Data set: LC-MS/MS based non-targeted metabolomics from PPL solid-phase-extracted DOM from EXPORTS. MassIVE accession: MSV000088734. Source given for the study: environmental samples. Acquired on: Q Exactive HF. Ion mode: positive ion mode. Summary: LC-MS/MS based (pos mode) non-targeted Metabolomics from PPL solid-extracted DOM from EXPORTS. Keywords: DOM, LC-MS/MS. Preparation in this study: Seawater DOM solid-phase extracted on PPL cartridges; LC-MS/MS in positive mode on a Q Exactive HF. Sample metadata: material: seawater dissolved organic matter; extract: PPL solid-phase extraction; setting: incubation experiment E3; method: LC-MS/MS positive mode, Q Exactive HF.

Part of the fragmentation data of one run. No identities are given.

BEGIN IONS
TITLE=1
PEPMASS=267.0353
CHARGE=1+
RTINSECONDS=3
73.0474 100
91.0578 88
225.0418 5
227.0220 9
229.0014 35
247.0129 5
251.0046 8
252.9834 24
265.0194 20
267.0354 19
END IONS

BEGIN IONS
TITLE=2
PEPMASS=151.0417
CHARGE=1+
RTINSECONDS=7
69.0580 35
75.0443 60
81.0704 37
91.0579 42
93.0545 32
95.0335 31
95.0859 37
100.9360 76
109.1014 41
151.0417 100
END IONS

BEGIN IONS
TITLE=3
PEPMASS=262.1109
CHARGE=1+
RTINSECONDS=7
73.0475 57
91.0579 59
221.0854 14
239.0674 8
239.0945 100
END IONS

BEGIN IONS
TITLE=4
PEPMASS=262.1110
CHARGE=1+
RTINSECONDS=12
73.0476 49
91.0581 46
225.9274 6
239.0953 100
END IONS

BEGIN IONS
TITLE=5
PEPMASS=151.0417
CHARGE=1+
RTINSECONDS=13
75.0442 47
81.0705 46
93.0547 64
95.0858 81
100.9361 77
105.0701 54
109.0650 47
109.1018 41
123.0803 49
151.0413 100
END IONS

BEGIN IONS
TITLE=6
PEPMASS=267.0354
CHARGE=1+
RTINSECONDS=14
73.0474 100
91.0578 90
211.0270 7
227.0227 11
229.0015 39
247.0122 6
251.0042 9
252.9832 29
265.0194 24
267.0347 24
END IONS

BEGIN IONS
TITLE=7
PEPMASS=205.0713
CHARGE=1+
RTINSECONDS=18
72.9376 9
90.9039 23
90.9481 10
113.9639 9
128.9513 7
131.9301 48
131.9745 17
149.9403 100
172.9563 9
194.9424 10
END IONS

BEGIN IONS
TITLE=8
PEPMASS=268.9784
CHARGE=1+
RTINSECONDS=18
68.6184 4
142.5078 3
177.3490 5
209.7391 3
220.2443 9
268.9782 100
END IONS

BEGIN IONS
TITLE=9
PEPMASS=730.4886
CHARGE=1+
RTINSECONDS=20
74.0970 100
147.1857 15
183.1623 94
185.1593 18
292.2283 4
294.2255 2
401.2957 3
403.2917 3
END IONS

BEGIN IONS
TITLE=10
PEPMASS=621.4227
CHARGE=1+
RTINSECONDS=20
74.0970 100
147.1856 9
183.1623 53
185.1593 13
218.1673 5
END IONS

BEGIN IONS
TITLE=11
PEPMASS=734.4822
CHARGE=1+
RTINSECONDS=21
74.0970 100
147.1857 13
183.1625 53
184.1667 4
185.1594 48
218.0268 13
294.2233 5
526.0671 3
637.0229 4
691.7310 3
END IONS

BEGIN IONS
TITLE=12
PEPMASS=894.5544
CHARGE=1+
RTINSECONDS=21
74.0971 61
91.0776 5
147.1856 9
183.1622 100
185.1594 34
199.8125 6
224.2562 11
336.7362 6
401.2947 16
403.2894 20
END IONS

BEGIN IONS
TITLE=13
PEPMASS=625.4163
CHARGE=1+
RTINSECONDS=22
74.0970 100
107.8497 5
147.1861 9
183.1617 28
185.1595 38
202.0495 4
218.9771 4
277.0009 4
303.3269 7
388.9124 4
END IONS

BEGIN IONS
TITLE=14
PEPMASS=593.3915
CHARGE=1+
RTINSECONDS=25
52.9157 2
68.9972 3
74.0970 100
147.1859 11
169.8872 3
183.1624 59
185.1589 16
256.9559 4
383.2599 3
543.7486 3
END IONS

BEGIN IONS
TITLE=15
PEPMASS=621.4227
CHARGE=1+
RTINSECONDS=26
74.0970 100
147.1855 11
183.1623 53
185.1590 13
END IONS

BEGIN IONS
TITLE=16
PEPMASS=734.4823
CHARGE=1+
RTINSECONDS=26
67.9502 3
74.0971 100
75.1005 4
133.0629 3
147.1856 16
183.1625 49
185.1594 53
294.2238 3
303.3328 6
403.2902 3
END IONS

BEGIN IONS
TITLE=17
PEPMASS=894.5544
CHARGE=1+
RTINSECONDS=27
74.0971 82
147.1859 14
183.1623 100
185.1594 34
224.2734 9
294.2261 8
303.3625 7
401.2933 19
403.2901 26
625.5009 7
END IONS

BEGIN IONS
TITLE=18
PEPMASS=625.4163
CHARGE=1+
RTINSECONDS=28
74.0970 100
144.0216 4
147.1854 7
183.1624 29
185.1591 42
295.8298 5
310.2025 4
416.7379 5
END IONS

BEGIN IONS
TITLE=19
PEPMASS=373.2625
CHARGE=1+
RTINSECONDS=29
58.0476 6
68.0744 6
74.0970 100
98.9286 6
131.9335 7
183.1622 11
195.0265 6
END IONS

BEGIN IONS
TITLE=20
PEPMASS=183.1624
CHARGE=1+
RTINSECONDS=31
98.9782 11
116.9885 20
126.9730 4
134.9989 59
144.9832 14
153.0095 30
160.0640 4
162.9938 100
163.9947 7
172.9781 10
END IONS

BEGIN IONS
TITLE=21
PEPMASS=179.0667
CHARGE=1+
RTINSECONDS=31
115.0244 12
133.0347 79
138.0398 5
151.0452 42
156.0506 100
174.0250 13
174.0612 42
179.0653 17
END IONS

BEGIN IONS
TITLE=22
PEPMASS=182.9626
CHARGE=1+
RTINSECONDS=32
86.9933 3
98.9782 9
116.9886 21
126.9727 4
134.9990 57
144.9833 15
153.0095 31
160.0818 3
162.9938 100
172.9782 11
END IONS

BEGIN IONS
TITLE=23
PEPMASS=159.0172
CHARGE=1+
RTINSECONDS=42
58.9540 13
99.9803 25
117.9907 88
136.0011 100
141.0066 6
154.0117 4
159.0171 9
END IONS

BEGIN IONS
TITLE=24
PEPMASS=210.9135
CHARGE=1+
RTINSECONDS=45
80.9484 23
82.9455 100
84.9600 8
89.0301 21
132.0716 32
155.8657 7
193.9001 6
END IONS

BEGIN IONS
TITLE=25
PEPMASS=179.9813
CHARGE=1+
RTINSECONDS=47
82.0143 36
100.0247 100
118.0351 45
121.0887 4
123.0405 5
141.0512 2
156.9651 4
174.9758 5
179.9812 31
END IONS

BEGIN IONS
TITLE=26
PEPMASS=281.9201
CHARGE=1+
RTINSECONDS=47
64.0164 100
74.0973 4
192.1021 4
194.1177 5
201.9302 6
222.1120 6
224.1285 3
236.1286 3
264.1263 6
264.1600 9
END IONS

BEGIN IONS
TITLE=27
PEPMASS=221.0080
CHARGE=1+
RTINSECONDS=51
73.0474 8
82.0144 17
91.0577 9
100.0247 45
118.0352 17
179.9812 55
197.9917 100
202.9972 9
219.0045 5
221.0078 7
END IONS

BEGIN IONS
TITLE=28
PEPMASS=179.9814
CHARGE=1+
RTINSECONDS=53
82.0143 34
100.0247 100
118.0352 45
123.0405 5
134.0965 4
141.0509 3
156.9659 3
162.0911 10
174.9755 5
179.9812 33
END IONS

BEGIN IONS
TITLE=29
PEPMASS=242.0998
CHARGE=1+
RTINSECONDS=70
71.0746 5
74.0975 6
98.0603 9
164.1071 6
182.1181 10
196.1328 9
218.9841 15
224.1646 19
224.2729 11
242.0985 100
END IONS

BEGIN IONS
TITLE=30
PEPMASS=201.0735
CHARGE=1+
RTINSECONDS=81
69.0340 7
98.0604 12
129.0694 9
155.0858 6
155.9749 9
156.1021 8
173.0957 7
183.0829 8
190.9847 6
201.0735 100
END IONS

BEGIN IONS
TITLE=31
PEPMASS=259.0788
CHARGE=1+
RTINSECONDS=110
83.0493 2
131.0853 2
143.0855 3
157.1020 3
185.0961 4
201.0736 4
213.0917 4
241.0914 2
241.1334 2
259.0789 100
END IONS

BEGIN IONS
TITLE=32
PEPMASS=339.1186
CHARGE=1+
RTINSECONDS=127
74.0969 69
159.0804 65
218.1059 59
226.0821 89
229.0860 58
275.0960 66
293.1090 64
294.1334 51
321.1073 100
321.1477 72
END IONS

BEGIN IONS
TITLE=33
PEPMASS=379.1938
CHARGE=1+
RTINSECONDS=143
74.0970 9
199.0747 6
213.0901 5
229.0863 6
315.0862 5
315.1276 6
333.0991 6
361.0947 6
361.1390 12
379.1918 100
END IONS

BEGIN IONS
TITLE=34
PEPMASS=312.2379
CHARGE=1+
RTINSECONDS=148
57.0706 9
74.0970 100
177.0910 6
205.1220 15
220.0973 9
248.0925 11
266.1020 8
276.0887 6
294.0970 12
294.1341 7
END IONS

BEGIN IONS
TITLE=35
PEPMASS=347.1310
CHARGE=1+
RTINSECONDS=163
74.0966 62
213.0897 55
218.1260 73
227.1049 58
255.1002 56
273.1120 48
275.1079 52
289.1254 100
301.1077 61
329.1076 62
END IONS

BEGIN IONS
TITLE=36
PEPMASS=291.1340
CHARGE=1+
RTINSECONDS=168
143.0854 12
159.0804 13
175.0755 13
199.1105 14
217.7607 14
227.1059 16
245.1205 15
246.1141 14
273.1201 19
291.1328 100
END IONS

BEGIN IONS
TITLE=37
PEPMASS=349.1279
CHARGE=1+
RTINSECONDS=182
157.1016 26
185.0964 30
211.1116 25
215.1060 28
243.1017 29
257.1173 45
285.1120 37
303.1257 43
331.1233 48
349.1325 100
END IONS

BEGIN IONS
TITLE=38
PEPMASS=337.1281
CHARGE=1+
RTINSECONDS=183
143.0856 63
145.1015 65
157.1011 72
159.0811 67
173.0962 76
203.1058 71
231.0997 67
245.1163 62
273.1133 94
319.1261 100
END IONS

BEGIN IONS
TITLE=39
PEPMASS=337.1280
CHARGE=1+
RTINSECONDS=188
157.1011 42
173.0958 47
189.0911 39
217.0849 42
227.1065 47
245.1160 50
273.1129 58
291.1269 50
319.1249 60
337.1330 100
END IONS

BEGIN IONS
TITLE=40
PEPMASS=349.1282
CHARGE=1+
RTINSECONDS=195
143.0858 58
173.0964 59
201.0915 71
211.1106 70
215.1062 69
243.1024 67
257.1177 100
285.1147 82
303.1260 79
331.1251 83
END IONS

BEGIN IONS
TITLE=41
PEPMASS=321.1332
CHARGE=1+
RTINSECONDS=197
173.0958 75
185.0961 80
187.1111 89
201.0911 100
215.1055 74
229.1224 76
257.1178 83
275.1317 82
276.1227 87
303.1285 81
END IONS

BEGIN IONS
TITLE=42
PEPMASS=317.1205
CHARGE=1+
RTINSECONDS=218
157.1010 14
185.0958 13
197.0961 14
199.1126 13
211.1112 12
243.1003 12
271.0982 13
271.1334 19
299.1327 12
317.1190 100
END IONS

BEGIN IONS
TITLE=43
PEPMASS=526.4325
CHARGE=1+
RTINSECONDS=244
100.1124 38
139.0867 3
182.1540 10
209.1648 31
210.1488 30
226.1914 10
326.2801 6
336.2279 8
435.3326 36
453.3431 100
END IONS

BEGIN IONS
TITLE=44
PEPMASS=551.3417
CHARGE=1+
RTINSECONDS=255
74.0961 3
344.2293 2
380.2497 2
490.2885 16
519.3150 100
551.3414 33
END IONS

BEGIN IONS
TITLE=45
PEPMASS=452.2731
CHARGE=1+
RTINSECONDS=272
57.0705 2
74.0970 15
113.0633 1
420.2467 51
452.2727 100
END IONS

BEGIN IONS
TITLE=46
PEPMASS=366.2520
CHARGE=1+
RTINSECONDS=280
57.0707 5
74.0971 53
122.0737 3
202.1593 2
204.1152 22
232.1100 100
232.1310 2
302.1441 3
320.1503 2
348.1460 2
END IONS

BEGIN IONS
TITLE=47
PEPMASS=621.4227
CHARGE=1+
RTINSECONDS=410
74.0970 100
133.9168 3
147.1856 8
183.1621 45
185.1594 12
208.9490 3
223.8227 6
279.7208 4
355.3094 3
564.2725 4
END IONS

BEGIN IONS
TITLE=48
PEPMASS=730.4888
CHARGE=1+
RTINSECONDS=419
74.0970 100
147.1854 12
176.1466 4
183.1624 83
185.1587 13
217.8846 16
254.0828 3
292.2257 7
302.1563 3
303.3185 4
END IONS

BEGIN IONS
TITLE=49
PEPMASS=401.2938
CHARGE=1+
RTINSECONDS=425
74.0970 100
75.1002 3
95.0857 4
119.0852 4
133.1012 4
147.1861 3
164.1179 4
183.1627 10
309.1496 3
383.1830 4
END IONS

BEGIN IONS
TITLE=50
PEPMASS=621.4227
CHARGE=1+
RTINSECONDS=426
57.0706 3
68.9732 3
74.0970 100
147.1856 9
183.1625 48
185.1599 12
310.2777 3
END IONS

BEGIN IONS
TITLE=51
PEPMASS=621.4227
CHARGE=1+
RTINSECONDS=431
74.0970 100
147.1854 10
152.0123 4
183.1621 33
185.1590 11
218.2743 18
303.3306 5
351.7342 3
587.2703 4
END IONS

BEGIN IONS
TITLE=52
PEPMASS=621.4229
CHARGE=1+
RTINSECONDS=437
57.0705 4
74.0970 100
147.1857 5
183.1624 35
185.1598 9
203.8118 2
249.3041 2
257.3216 2
296.9590 2
303.3241 3
END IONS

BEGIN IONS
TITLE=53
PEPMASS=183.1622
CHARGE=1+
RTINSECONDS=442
57.0706 10
72.9376 6
74.0970 100
95.0859 4
113.9640 20
131.9742 9
155.0853 6
155.9746 5
159.9450 3
159.9690 4
END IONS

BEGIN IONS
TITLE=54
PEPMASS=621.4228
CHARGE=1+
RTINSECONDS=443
74.0970 100
89.9053 2
147.1858 8
183.1624 50
185.1596 12
209.9972 2
218.2609 7
303.3332 2
563.3845 3
611.8899 2
END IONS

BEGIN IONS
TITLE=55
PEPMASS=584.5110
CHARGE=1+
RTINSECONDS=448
57.0706 10
74.0970 100
81.0706 4
100.1132 6
170.1538 7
198.1490 15
210.1487 5
216.8796 32
303.3411 6
314.2796 7
END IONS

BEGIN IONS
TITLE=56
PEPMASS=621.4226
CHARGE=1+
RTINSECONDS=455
57.0706 3
70.9892 2
74.0970 100
147.1852 8
183.1621 42
185.1589 15
218.0637 2
303.3081 4
430.9620 2
437.4505 2
END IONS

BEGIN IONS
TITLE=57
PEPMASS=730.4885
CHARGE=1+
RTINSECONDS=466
57.0709 3
74.0970 100
86.0717 2
147.1857 15
183.1625 91
185.1596 18
221.2368 5
292.2294 7
294.2265 3
END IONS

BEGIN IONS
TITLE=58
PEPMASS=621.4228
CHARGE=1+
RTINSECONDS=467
57.0707 2
74.0970 100
147.1857 10
183.1622 49
185.1594 15
218.0740 5
218.0998 3
303.3254 2
END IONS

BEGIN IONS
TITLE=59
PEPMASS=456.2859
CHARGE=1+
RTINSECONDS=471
57.0706 7
74.0971 100
168.1367 4
181.0649 88
238.1223 21
266.1175 28
303.3306 4
307.6795 4
407.3183 4
END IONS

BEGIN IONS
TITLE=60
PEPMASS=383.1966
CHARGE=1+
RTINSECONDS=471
58.0656 3
74.0967 6
81.0123 3
168.8783 3
181.0650 100
217.9008 5
217.9263 12
238.1220 14
266.1165 9
END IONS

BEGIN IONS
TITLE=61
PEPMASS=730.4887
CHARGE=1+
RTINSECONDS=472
74.0970 100
147.1860 11
183.1623 77
185.1596 17
219.1007 5
292.2265 3
END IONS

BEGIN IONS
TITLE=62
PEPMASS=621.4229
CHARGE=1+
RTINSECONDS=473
74.0971 100
103.0392 4
147.1857 9
183.1625 46
185.1599 11
END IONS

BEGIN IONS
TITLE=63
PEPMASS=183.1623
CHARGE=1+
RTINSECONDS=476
57.0706 8
72.9378 6
74.0970 100
95.0856 3
113.9640 18
131.9744 10
141.9583 4
155.0851 3
155.9747 4
159.9691 5
END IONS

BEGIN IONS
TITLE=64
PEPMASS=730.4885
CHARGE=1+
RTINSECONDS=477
74.0970 100
147.1857 11
183.1624 75
185.1591 14
292.2295 4
294.2240 2
403.2898 3
END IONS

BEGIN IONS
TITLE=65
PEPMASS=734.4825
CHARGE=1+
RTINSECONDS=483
56.0069 4
74.0970 100
147.1856 14
183.1624 46
184.1671 6
185.1595 46
293.9193 4
309.8636 5
382.4428 5
405.2890 5
END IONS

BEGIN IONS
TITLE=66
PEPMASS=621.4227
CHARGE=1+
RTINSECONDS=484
74.0970 100
147.1853 12
183.1624 56
185.1599 11
303.3306 3
END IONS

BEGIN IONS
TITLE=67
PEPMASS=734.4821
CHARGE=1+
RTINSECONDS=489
57.0706 5
74.0970 100
147.1854 15
183.1621 40
185.1592 54
303.3370 8
492.9259 5
547.5463 5
606.4728 5
639.5132 5
END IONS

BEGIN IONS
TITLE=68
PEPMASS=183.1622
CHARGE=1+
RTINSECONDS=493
57.0706 9
72.9378 7
74.0970 100
81.0706 3
90.9482 3
113.9641 17
131.9744 8
155.0857 3
159.9457 4
159.9693 6
END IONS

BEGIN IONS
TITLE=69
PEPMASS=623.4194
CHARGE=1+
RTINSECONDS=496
74.0970 100
85.0397 2
147.1856 8
183.1626 30
185.1590 19
217.0148 4
217.0402 13
303.3263 5
371.9106 2
623.4213 6
END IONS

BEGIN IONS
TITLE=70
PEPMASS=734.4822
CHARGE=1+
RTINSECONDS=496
74.0970 100
87.9664 4
147.1859 10
183.1624 39
185.1592 44
216.8219 32
303.3391 8
436.8037 5
490.5860 4
562.6063 5
END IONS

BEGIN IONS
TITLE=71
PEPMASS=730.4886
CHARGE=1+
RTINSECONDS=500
57.0706 2
74.0970 100
147.1858 13
183.1622 88
185.1594 14
218.2453 7
292.2286 6
294.2268 3
303.3231 3
403.2914 3
END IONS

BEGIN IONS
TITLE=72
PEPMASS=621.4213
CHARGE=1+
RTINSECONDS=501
57.0707 2
69.0449 3
74.0970 100
147.1855 10
183.1623 50
185.1593 12
303.3323 2
621.4185 71
END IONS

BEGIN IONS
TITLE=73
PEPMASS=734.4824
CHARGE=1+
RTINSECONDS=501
74.0970 100
147.1859 7
183.1622 54
184.1666 5
185.1592 50
217.2345 31
295.9706 5
303.3163 7
520.5010 5
625.0128 5
END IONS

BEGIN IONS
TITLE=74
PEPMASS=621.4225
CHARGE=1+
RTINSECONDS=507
74.0970 100
147.1851 9
183.1624 45
185.1587 11
303.3219 4
621.4188 11
END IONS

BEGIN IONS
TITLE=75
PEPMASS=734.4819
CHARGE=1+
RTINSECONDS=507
74.0971 100
131.1346 4
147.1860 9
175.1222 3
183.1626 33
185.1595 33
220.1483 8
294.2261 4
361.6705 4
END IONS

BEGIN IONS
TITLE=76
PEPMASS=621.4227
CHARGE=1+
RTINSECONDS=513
74.0970 100
75.1003 2
147.1854 8
183.1624 44
185.1590 11
303.3137 4
621.4146 6
END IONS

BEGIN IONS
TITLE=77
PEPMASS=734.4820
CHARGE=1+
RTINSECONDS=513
74.0970 100
132.1515 5
147.1861 13
183.1627 46
185.1597 46
294.2249 8
405.2962 6
END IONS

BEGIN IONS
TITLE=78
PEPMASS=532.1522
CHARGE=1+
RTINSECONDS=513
57.0706 8
74.0970 100
303.3270 6
400.9844 18
401.0377 4
402.9627 23
418.9950 61
532.1512 61
END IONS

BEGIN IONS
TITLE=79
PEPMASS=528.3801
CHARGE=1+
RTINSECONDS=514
57.0707 13
74.0970 100
198.1492 7
303.3192 7
423.3566 6
467.3696 7
END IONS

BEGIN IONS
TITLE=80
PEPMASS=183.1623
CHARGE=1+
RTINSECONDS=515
57.0706 10
72.9379 9
74.0971 100
90.9480 4
95.0857 4
113.9640 20
131.9743 11
141.9586 4
155.9744 3
159.9686 4
END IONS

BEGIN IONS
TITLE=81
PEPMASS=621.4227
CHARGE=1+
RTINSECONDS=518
57.0708 2
74.0970 100
147.1859 8
183.1623 54
185.1593 12
END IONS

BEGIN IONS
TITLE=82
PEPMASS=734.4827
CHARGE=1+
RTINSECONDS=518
60.0018 4
74.0970 100
147.1846 7
183.1625 44
185.1593 44
218.9221 16
294.2260 4
303.3352 5
372.1895 4
590.5094 4
END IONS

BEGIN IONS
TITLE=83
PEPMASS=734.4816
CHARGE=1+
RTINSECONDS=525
74.0970 100
147.1858 14
183.1624 52
185.1593 54
211.2153 5
302.3021 5
312.2308 5
403.2870 5
511.8031 5
621.9158 5
END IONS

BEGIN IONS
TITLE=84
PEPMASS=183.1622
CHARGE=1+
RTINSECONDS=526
57.0706 13
72.9376 7
74.0970 100
90.9482 4
95.0860 3
109.1012 2
113.9638 17
131.9744 6
155.9744 3
159.9694 4
END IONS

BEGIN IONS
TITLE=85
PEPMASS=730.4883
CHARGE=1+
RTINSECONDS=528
57.0707 3
74.0970 91
147.1857 13
183.1624 100
185.1592 21
292.2281 5
294.2260 3
303.3334 3
401.2931 3
403.2921 3
END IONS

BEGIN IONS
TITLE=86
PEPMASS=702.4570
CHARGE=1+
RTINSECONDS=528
74.0970 100
75.9189 6
119.0531 6
183.1617 55
219.0743 21
303.3236 9
505.9367 6
END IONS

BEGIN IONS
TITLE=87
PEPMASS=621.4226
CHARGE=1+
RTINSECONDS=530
74.0971 100
147.1857 10
183.1625 44
185.1598 12
303.3069 2
303.3454 3
END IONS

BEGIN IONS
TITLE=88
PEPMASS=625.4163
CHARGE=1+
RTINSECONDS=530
74.0971 100
75.1004 7
101.9324 5
145.8840 5
147.1858 8
183.1624 17
185.1583 24
219.2201 16
621.9263 7
END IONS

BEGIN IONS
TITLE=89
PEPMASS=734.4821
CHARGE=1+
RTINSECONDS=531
74.0970 100
147.1857 9
183.1626 38
185.1591 39
188.7860 3
197.7799 3
217.2605 6
303.3246 8
338.1007 4
436.1045 3
END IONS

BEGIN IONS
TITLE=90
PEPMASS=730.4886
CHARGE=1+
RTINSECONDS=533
57.0706 4
74.0970 100
147.1854 14
183.1623 90
185.1591 21
219.1385 4
219.1637 3
292.2286 5
401.2887 3
403.2900 4
END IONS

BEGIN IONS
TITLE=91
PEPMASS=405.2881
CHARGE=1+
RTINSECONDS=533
74.0970 100
123.0813 5
185.1588 6
282.0933 5
303.3150 6
END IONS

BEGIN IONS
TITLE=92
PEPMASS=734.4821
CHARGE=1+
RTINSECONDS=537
74.0971 100
83.0378 3
147.1857 14
183.1626 40
185.1593 44
528.1652 4
END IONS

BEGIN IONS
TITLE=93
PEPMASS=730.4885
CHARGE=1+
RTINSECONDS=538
74.0970 100
147.1855 12
183.1624 91
185.1591 18
292.2268 5
294.2256 3
303.3283 3
401.2877 2
END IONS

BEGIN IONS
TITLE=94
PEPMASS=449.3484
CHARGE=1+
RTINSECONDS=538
57.0706 11
74.0970 91
292.2029 3
293.1871 5
302.1867 6
303.3265 2
376.2592 100
449.3488 4
END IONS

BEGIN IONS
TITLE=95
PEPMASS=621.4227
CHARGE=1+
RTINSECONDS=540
57.0707 3
74.0970 100
147.1851 10
183.1623 55
185.1589 11
303.3188 3
END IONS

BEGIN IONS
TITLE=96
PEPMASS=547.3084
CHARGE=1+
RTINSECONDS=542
57.0706 4
74.0970 40
122.0732 3
135.8678 3
141.0008 3
184.0431 10
204.1148 24
226.0896 6
232.1100 100
269.1561 3
END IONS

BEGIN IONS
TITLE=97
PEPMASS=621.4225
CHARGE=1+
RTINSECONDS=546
57.0706 3
74.0970 100
147.1850 9
183.1623 50
185.1592 10
218.2009 6
303.3403 2
END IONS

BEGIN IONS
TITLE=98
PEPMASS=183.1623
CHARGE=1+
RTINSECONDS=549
57.0706 12
71.0498 4
72.9376 6
74.0970 100
105.0339 34
113.9641 18
118.9676 5
131.9740 8
155.0856 4
159.9693 5
END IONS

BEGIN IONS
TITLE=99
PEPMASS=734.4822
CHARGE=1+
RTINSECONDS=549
64.0481 3
74.0971 100
75.1001 3
98.0808 3
142.0479 4
147.1855 10
183.1625 43
185.1590 39
664.1822 4
708.0591 5
END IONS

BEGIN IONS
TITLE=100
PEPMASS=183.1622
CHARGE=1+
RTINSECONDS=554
57.0706 11
72.9377 6
74.0970 100
105.0338 13
109.1013 3
113.9639 15
118.9675 5
131.9743 6
155.0853 3
159.9695 3
END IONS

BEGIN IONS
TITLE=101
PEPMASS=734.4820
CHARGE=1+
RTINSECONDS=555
74.0970 100
135.0169 4
147.1855 13
156.1526 4
183.1624 42
185.1590 43
253.0724 4
END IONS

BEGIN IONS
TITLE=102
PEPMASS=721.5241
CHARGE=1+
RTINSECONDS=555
57.0705 12
74.0970 100
218.9606 14
568.4763 7
END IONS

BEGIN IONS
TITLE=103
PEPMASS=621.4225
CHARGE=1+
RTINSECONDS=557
57.0706 2
74.0970 100
147.1856 7
183.1623 47
185.1597 11
621.4192 2
END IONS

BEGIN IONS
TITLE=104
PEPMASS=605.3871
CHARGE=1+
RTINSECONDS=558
74.0971 21
96.9261 4
193.1909 4
220.0093 13
381.2912 4
404.4704 4
605.3944 100
END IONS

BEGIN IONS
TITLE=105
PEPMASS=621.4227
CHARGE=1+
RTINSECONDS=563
74.0970 100
147.1854 8
183.1623 45
185.1593 12
225.0938 3
END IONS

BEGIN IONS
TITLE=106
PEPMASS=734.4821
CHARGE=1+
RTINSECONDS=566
57.0708 7
59.0499 3
74.0970 100
75.1004 4
147.1859 10
183.1622 45
185.1592 48
279.0088 4
370.8327 4
552.3157 4
END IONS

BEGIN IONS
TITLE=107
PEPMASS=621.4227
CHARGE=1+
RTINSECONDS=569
74.0970 100
75.1000 2
147.1856 8
183.1623 42
185.1595 11
221.2480 3
END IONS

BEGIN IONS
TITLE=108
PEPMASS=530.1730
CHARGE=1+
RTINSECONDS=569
58.9066 4
73.0474 48
74.0970 23
91.0578 55
114.0737 5
326.9661 6
344.9761 100
367.9920 4
415.0361 22
530.1724 93
END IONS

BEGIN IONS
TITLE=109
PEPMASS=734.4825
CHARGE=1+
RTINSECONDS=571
65.0932 3
74.0970 100
147.1853 9
183.1621 43
185.1596 42
221.0551 7
221.0779 4
303.3267 4
304.8928 3
469.5653 3
END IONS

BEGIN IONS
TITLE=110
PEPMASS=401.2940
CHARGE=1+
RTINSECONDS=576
57.0706 3
74.0971 100
80.9486 5
97.0654 3
107.0864 3
131.0858 3
147.1857 4
183.1624 13
220.0045 7
343.1309 14
END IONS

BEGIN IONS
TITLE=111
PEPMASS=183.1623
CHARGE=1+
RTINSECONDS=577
57.0706 11
72.9378 5
74.0971 100
105.0344 8
113.9639 10
118.9675 7
118.9916 4
131.9743 6
155.0861 4
168.0934 5
END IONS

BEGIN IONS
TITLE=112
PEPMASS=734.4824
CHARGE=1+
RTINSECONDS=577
74.0971 100
147.1855 8
160.8220 4
183.1624 42
184.1658 4
185.1595 48
214.7780 5
454.3766 4
END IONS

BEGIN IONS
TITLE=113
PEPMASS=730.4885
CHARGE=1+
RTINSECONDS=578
57.0706 2
74.0971 95
147.1856 14
183.1624 100
185.1591 19
292.2286 5
294.2267 3
401.2954 2
650.4413 3
END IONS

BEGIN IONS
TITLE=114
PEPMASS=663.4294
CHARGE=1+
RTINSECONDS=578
57.0707 5
74.0971 100
82.0247 3
184.9922 4
243.0508 3
257.9789 3
333.9959 4
543.3821 7
663.4384 56
END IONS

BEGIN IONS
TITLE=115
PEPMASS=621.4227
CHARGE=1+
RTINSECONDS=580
57.0707 2
74.0971 100
147.1857 8
183.1624 51
185.1595 14
218.9763 7
303.3318 2
419.9955 2
621.4155 15
END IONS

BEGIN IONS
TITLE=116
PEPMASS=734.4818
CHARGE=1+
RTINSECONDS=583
74.0970 100
147.1856 11
183.1622 41
185.1593 42
221.9505 4
221.9713 6
224.9066 4
499.1989 4
716.2481 4
END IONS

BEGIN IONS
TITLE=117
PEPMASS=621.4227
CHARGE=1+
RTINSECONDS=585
57.0707 3
74.0970 100
147.1860 8
183.1623 44
185.1589 12
222.2725 3
621.4138 8
END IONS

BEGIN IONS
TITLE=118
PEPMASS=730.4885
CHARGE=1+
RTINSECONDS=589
74.0970 100
147.1856 12
183.1623 83
185.1595 16
216.8682 9
292.2292 4
303.3310 3
END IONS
